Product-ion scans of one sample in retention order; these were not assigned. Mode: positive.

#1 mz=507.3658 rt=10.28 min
strong (>30%): 395.243 507.364
medium (5-30%): 98.980 127.038 130.062 139.073 146.016 148.080 170.060 171.145 173.134 185.135 204.137 229.112 249.150 256.932 281.098 323.154 333.182 394.224 396.241 505.349

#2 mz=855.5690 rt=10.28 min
strong (>30%): 855.572
medium (5-30%): 124.095 141.087 203.127 293.172 351.199 359.265 361.099 378.192 379.218 387.231 415.217 416.235 420.197 433.233 434.241 490.294 688.468 691.432 691.476 792.553 852.536

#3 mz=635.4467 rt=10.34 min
strong (>30%): 633.431 635.451
medium (5-30%): 149.132 195.058 223.137 235.136 264.269 280.153 297.251 327.219 364.347 371.174 411.201 496.755 497.267 498.458 511.258 521.302 521.344 522.310 523.325 524.328

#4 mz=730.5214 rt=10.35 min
strong (>30%): 184.074 589.522 730.516
medium (5-30%): 74.080 87.043 87.057 148.918 208.164 217.830 241.090 253.113 297.101 370.221 423.232 477.239 589.432 590.532 618.397 686.438 727.449 728.021 728.527

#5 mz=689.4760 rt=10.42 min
strong (>30%): 264.156 308.148 386.225 546.465 549.487 626.438 628.448 632.440 686.460 687.459
medium (5-30%): 84.044 184.078 251.083 251.128 267.808 284.148 317.225 431.242 448.348 513.571 610.466 627.441

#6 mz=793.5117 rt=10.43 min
strong (>30%): 117.091 538.377 607.434 650.498 654.567 732.503 790.542 791.510 793.500
medium (5-30%): 219.093 219.176 291.145 323.112 344.231 362.163 372.194 389.212 508.287 510.338 616.605 707.529 778.702

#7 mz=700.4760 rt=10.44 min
strong (>30%): 700.475
medium (5-30%): 109.100 117.087 184.076 267.087 282.283 292.150 302.138 320.151 321.146 323.119 368.141 394.268 399.214 425.200 521.301 528.316 588.396 589.354 640.461 697.511 698.507

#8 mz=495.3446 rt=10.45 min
strong (>30%): 495.345
medium (5-30%): 97.061 109.099 125.060 129.074 144.094 149.098 153.052 154.058 163.112 175.813 181.049 251.062 253.044 336.807 339.233 350.154 383.224 477.418 478.300 493.382 493.550

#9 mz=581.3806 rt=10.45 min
strong (>30%): 581.380
medium (5-30%): 93.073 101.074 107.098 135.123 155.072 163.110 190.127 191.174 192.139 222.117 229.116 234.112 236.127 256.079 262.106 264.124 269.095 469.267 497.279 509.324 539.308

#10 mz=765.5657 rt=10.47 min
strong (>30%): 345.220 388.238 389.215 407.214 627.530 628.535 763.523
medium (5-30%): 130.062 188.149 247.166 304.264 317.218 323.154 332.181 346.222 401.276 421.253 445.272 510.288 551.376 603.527 705.546

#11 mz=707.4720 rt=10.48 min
strong (>30%): 184.073 707.472
medium (5-30%): 89.063 260.170 325.133 354.235 397.202 494.353 512.342 512.424 535.348 564.504 576.436 593.329 595.346 595.405 626.481 643.536 646.461 647.466 648.468 705.446

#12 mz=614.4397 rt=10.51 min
strong (>30%): 614.439
medium (5-30%): 81.068 95.086 137.017 179.107 213.109 221.041 221.077 249.100 274.173 275.244 277.180 312.299 313.268 339.285 357.077 392.463 437.775 502.311 502.407 573.324 610.864

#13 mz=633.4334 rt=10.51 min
strong (>30%): 521.311 633.434
medium (5-30%): 115.110 157.127 173.025 207.105 262.259 275.257 295.192 321.190 347.203 352.729 391.175 409.183 521.113 522.320 563.452 568.441 572.410 616.532 631.394 631.446

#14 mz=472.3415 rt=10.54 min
strong (>30%): 332.221 333.228 360.218
medium (5-30%): 129.069 158.094 159.100 166.086 172.051 202.083 215.101 220.101 251.049 261.107 265.254 286.216 293.988 314.214 343.262 352.243 361.218 362.222 469.343

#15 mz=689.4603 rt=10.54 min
strong (>30%): 689.459
medium (5-30%): 109.105 145.995 164.009 224.788 235.131 263.132 282.330 291.115 307.110 309.135 375.195 490.321 503.419 514.330 549.481 577.323 578.352 621.338 686.443 686.591 687.456

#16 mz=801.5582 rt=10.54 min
strong (>30%): 741.542 801.557
medium (5-30%): 58.046 87.046 89.059 96.913 123.098 133.088 207.127 230.985 237.140 287.133 309.103 311.108 317.104 353.285 367.176 483.260 553.370 653.420 742.541 770.591

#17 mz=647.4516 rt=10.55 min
strong (>30%): 647.448
medium (5-30%): 97.061 141.817 177.093 197.121 231.868 234.101 237.100 264.263 264.283 286.177 316.188 335.216 346.240 347.275 534.341 535.318 538.342 582.393 591.531 645.477 645.524

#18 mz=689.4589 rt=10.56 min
strong (>30%): 689.456
medium (5-30%): 87.046 111.043 115.080 164.007 200.121 211.056 233.080 264.130 295.199 304.301 307.151 549.476 577.338 577.524 578.347 618.506 629.429 686.443 687.425 687.475 687.518

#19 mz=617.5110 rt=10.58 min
strong (>30%): 101.102 128.007 149.134 177.090 233.077 239.085 243.218 253.211 267.821 298.995 340.296 435.979 455.995 475.274 497.406 502.318 505.316 540.008 560.436 615.448 615.578 617.511

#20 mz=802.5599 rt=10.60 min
strong (>30%): 117.089 311.111 367.172 738.554 742.532 802.553
medium (5-30%): 221.119 221.143 293.106 295.165 300.141 309.097 310.109 312.107 319.207 423.170 458.340 549.338 551.516 634.553 746.520 747.522

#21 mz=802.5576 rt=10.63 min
strong (>30%): 124.091 233.180 247.165 265.106 293.170 309.097 311.109 335.224 367.174 368.182 417.270 423.228 439.244 521.313 553.366 669.487 690.433 738.546 741.532 742.555 800.522 802.560

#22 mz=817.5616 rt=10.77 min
strong (>30%): 283.118 814.551 817.564
medium (5-30%): 213.167 264.268 265.108 265.273 281.104 323.114 326.134 343.133 395.247 455.258 477.318 616.603 755.540 756.544 760.527 813.556 815.030 815.543 815.553

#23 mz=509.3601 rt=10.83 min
strong (>30%): 397.235 509.360
medium (5-30%): 86.103 109.105 123.114 155.012 171.116 184.943 241.065 256.264 268.306 281.242 283.262 286.113 343.033 356.202 387.356 397.278 398.242 419.881 464.211 469.321

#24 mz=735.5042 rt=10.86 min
strong (>30%): 733.486 735.507
medium (5-30%): 184.079 239.088 251.140 255.089 279.143 395.189 397.262 480.285 481.305 505.276 617.502 623.403 673.446 674.482 675.484 731.522 732.532 733.342 733.612 733.980

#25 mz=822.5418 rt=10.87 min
strong (>30%): 283.115 819.522 820.546 822.541
medium (5-30%): 101.064 265.104 281.101 282.110 282.300 284.121 287.180 321.285 325.129 338.158 344.176 638.608 709.435 759.519 760.530 761.502 818.576 819.680

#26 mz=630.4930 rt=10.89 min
strong (>30%): 169.049 221.047 241.071 521.310
medium (5-30%): 151.077 169.085 179.038 179.071 198.083 222.047 223.059 224.067 239.057 242.072 295.119 297.136 298.135 351.251 369.199 371.207 410.179 522.312

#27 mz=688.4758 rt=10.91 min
strong (>30%): 553.388 686.436 688.475
medium (5-30%): 87.042 89.064 90.975 113.130 184.073 242.942 266.106 297.159 301.192 314.109 352.101 576.351 577.357 616.525 617.503 618.525 620.525 685.354 685.549

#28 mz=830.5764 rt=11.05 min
strong (>30%): 830.573
medium (5-30%): 295.117 307.173 334.169 335.162 352.175 770.549 771.568 826.599 828.560
weak (<5%): 118.087 200.127 260.163 297.141 332.157 336.166 353.180 355.138 469.765 658.427 659.430 768.532

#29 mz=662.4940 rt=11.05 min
strong (>30%): 662.498
medium (5-30%): 86.970 115.078 264.265 283.268 308.181 337.162 416.309 420.228 420.300 437.995 448.303 523.468 523.685 524.745 550.368 550.430 551.330 551.378 589.302 591.539 659.494

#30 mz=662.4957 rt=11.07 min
strong (>30%): 662.495
medium (5-30%): 225.045 294.277 295.195 392.232 421.301 438.248 467.330 523.466 550.371 551.374
weak (<5%): 125.094 127.145 131.034 308.174 351.218 382.244 389.201 407.301 439.249 486.929 496.516

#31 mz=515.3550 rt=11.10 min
strong (>30%): 81.069 91.072 500.386 512.517 515.352
medium (5-30%): 91.055 105.074 109.103 121.067 141.072 165.170 173.081 213.068 215.171 227.068 236.143 256.286 261.162 283.262 284.264 382.341 397.801

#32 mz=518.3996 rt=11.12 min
strong (>30%): 518.395
medium (5-30%): 96.098 120.086 135.118 163.149 191.108 196.117 259.164 262.165 276.135 293.058 309.113 333.270 453.370 470.323 489.753 499.310 500.391 501.386 515.357 516.361 516.422

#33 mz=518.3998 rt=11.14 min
strong (>30%): 515.357 518.401
medium (5-30%): 63.885 87.048 107.090 120.082 121.084 140.068 157.108 163.074 194.101 220.122 235.106 242.017 281.272 321.327 375.199 460.428 500.381 515.418 516.358 516.516

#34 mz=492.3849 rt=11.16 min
strong (>30%): 492.385
weak (<5%): 105.072 186.791 208.876 213.167 255.116 255.224 268.124 270.310 277.137 288.314 341.225 359.858 410.944 426.814 439.015 453.257 453.786 453.977 460.800 461.453 490.388

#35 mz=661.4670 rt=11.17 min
strong (>30%): 297.202 477.318 661.466
medium (5-30%): 143.037 148.119 163.110 181.089 185.094 225.227 226.145 295.193 307.055 363.298 385.676 395.213 478.321 523.466 549.340 601.456 619.497 658.502 659.384

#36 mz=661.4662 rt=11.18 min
strong (>30%): 661.466
medium (5-30%): 93.077 96.042 149.134 153.117 177.091 181.086 193.123 208.134 233.183 249.183 269.108 282.279 377.189 477.320 478.323 507.337 549.339 550.371 594.509 658.508 659.509

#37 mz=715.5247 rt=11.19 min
strong (>30%): 660.354 661.359 715.525
medium (5-30%): 282.277 313.274 455.193 497.281 538.454 539.520 576.513 577.517 589.482 591.530 603.400 636.830 643.532 644.535 646.547 649.462 651.491 670.414 713.579

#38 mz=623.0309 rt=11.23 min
strong (>30%): 477.985 540.003 541.013 558.018 623.033
medium (5-30%): 191.966 236.238 262.254 274.265 290.010 309.950 331.954 341.301 393.975 411.989 413.980 415.971 416.089 455.987 470.402 475.996 620.386

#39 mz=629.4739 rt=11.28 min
strong (>30%): 317.205 629.477
medium (5-30%): 125.089 149.064 166.096 175.041 185.113 195.058 195.116 212.941 213.076 264.267 313.272 318.218 319.221 328.216 334.301 351.263 373.233 374.239 506.487 585.395

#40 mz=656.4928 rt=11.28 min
strong (>30%): 477.320 544.365 656.486
medium (5-30%): 135.081 207.067 225.072 226.073 233.174 255.087 264.125 266.129 283.262 296.170 307.249 353.247 388.276 398.323 478.323 545.360 546.365 588.525 591.504

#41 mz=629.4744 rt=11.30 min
strong (>30%): 373.232 629.478
medium (5-30%): 90.063 93.073 113.137 139.073 226.975 259.209 267.161 282.274 293.208 313.277 314.280 317.209 430.386 468.925 501.226 514.346 585.409 626.397 627.321 627.543

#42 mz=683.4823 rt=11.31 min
strong (>30%): 615.494 616.481
medium (5-30%): 97.104 137.062 161.083 173.132 221.137 261.190 265.270 315.291 319.153 335.250 338.274 342.029 450.429 457.277 497.340 523.493 567.417 632.592 681.447 683.473

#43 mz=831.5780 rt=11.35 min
strong (>30%): 827.593 828.553 829.583 831.579
medium (5-30%): 94.077 177.109 260.167 277.111 295.121 334.168 335.167 352.183 353.188 354.961 467.268 479.321 535.556 539.353 656.462 718.432 753.558 770.561

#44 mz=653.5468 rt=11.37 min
strong (>30%): 262.108 264.122 544.360
medium (5-30%): 163.112 190.121 192.139 220.097 225.075 226.078 234.112 236.126 263.113 265.127 280.117 282.134 291.192 320.113 388.241 432.235 433.240 545.368 546.375

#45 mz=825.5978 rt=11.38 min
strong (>30%): 477.318 825.595
medium (5-30%): 103.131 171.811 235.127 235.167 308.147 317.152 334.167 335.153 352.175 357.934 363.188 363.233 389.206 394.186 487.366 519.346 650.481 670.343 823.538 823.674

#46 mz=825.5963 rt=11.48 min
strong (>30%): 345.217 825.594
medium (5-30%): 303.207 306.146 310.144 317.222 346.224 356.776 361.215 388.245 389.204 390.205 407.212 477.404 519.349 575.448 588.540 657.378 658.505 669.595 760.493 823.536

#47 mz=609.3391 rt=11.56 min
strong (>30%): 609.338
medium (5-30%): 87.043 117.091 138.101 145.081 149.078 161.019 200.118 219.132 239.094 268.277 275.280 277.213 278.246 282.273 327.082 357.147 383.136 495.266 496.261 606.574 607.481

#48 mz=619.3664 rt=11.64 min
strong (>30%): 219.174 351.123 455.985 540.007 558.021 619.369
medium (5-30%): 220.180 262.267 268.994 285.954 287.177 311.943 318.082 351.963 360.389 415.971 475.983 478.001 541.015 569.270 570.348 616.576

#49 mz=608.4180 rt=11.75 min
strong (>30%): 608.420
medium (5-30%): 107.065 130.160 137.134 165.170 197.112 231.139 254.285 311.318 313.268 338.337 343.298 377.710 388.330 398.384 413.300 473.330 497.455 605.383 605.833 606.474 606.532

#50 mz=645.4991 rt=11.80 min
strong (>30%): 608.419
medium (5-30%): 177.089 193.119 205.155 250.247 262.250 264.266 265.306 307.124 317.214 318.210 337.240 338.227 373.238 417.384 471.283 497.383 576.501 581.579 628.614 643.377 643.482

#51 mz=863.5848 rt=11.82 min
strong (>30%): 863.584
medium (5-30%): 102.087 145.086 200.118 238.121 249.154 265.111 267.116 274.285 276.163 280.126 291.086 309.092 311.115 339.222 367.177 416.284 440.228 504.351 830.514 838.128 861.577

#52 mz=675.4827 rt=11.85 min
strong (>30%): 675.481
medium (5-30%): 102.095 124.088 133.970 211.097 295.147 314.272 349.261 350.226 381.218 383.336 451.240 508.919 511.672 538.130 585.515 589.533 604.505 631.432 668.356 671.526 673.561

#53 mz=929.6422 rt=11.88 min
strong (>30%): 200.121 929.636
medium (5-30%): 87.044 117.091 145.088 177.117 203.129 206.135 229.139 233.169 250.199 304.149 347.246 373.184 420.211 444.299 533.345 762.516 848.637 861.549 863.568 870.613

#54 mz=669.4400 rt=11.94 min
strong (>30%): 669.441
medium (5-30%): 110.106 117.091 131.034 206.079 206.144 217.197 241.105 253.075 283.115 308.152 312.709 326.892 417.368 467.411 474.291 509.278 530.382 555.356 586.444 603.521 667.504

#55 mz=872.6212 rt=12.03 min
strong (>30%): 872.624
medium (5-30%): 95.086 145.086 156.093 195.075 200.124 307.191 309.207 325.126 379.172 380.198 381.170 420.197 434.209 436.220 463.192 531.570 634.634 760.513 811.921 812.592 870.606

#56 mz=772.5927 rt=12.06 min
strong (>30%): 115.082 134.087 177.091 184.076 221.082 244.164 247.062 261.073 265.073 267.086 283.081 285.093 286.103 321.139 325.090 341.163 381.151 397.222 453.296 463.307 605.431 770.565

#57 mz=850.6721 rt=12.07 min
strong (>30%): 850.675
medium (5-30%): 87.043 139.075 175.141 205.135 325.176 343.143 346.140 348.143 362.163 365.228 403.331 422.210 452.194 479.274 578.528 679.461 718.463 737.055 778.535 780.594 848.656

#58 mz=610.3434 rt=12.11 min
strong (>30%): 610.347
medium (5-30%): 113.061 133.086 144.094 159.115 163.097 173.080 215.145 230.149 243.218 264.281 295.158 307.180 335.272 373.081 409.949 429.240 457.311 467.256 484.315 569.465 607.478

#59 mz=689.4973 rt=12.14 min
strong (>30%): 686.439 689.497
medium (5-30%): 107.084 120.964 149.061 151.153 241.102 283.281 313.276 315.287 465.247 575.596 577.372 577.425 578.385 583.674 619.521 626.552 685.436 687.436 687.530 687.594

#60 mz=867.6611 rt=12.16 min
strong (>30%): 203.128 311.109 352.168 362.158 378.150 380.169 436.230 437.233 566.385
medium (5-30%): 132.165 183.098 322.079 355.403 360.143 380.062 381.174 420.158 493.306 812.594 864.627 865.699 867.651

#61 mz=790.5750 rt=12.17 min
strong (>30%): 790.571
medium (5-30%): 78.874 156.093 182.021 211.131 215.148 239.097 255.157 303.189 351.225 389.247 394.212 460.312 618.429 620.530 653.164 669.024 685.469 689.451 708.443 732.539 787.590

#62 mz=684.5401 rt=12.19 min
strong (>30%): 149.060 239.056 295.118
medium (5-30%): 87.044 177.054 193.094 195.067 219.971 221.044 223.057 240.061 242.078 257.065 258.073 313.131 319.214 321.302 425.253 495.272 497.275 577.368 639.495

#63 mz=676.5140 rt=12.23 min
strong (>30%): 149.139 160.102 171.069 175.961 177.114 226.242 243.228 291.237 311.291 317.955 324.256 325.263 331.169 362.169 374.134 482.391 509.723 511.475 607.394 617.480 635.401 674.445

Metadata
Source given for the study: Homo sapiens
Mass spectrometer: maXis
Preparation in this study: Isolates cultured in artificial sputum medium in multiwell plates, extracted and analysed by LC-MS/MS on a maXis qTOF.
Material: culture
Medium: artificial sputum medium
Title: CF Strains ASM Media
Tags: Cystic Fibrosis, isolates, pathogen
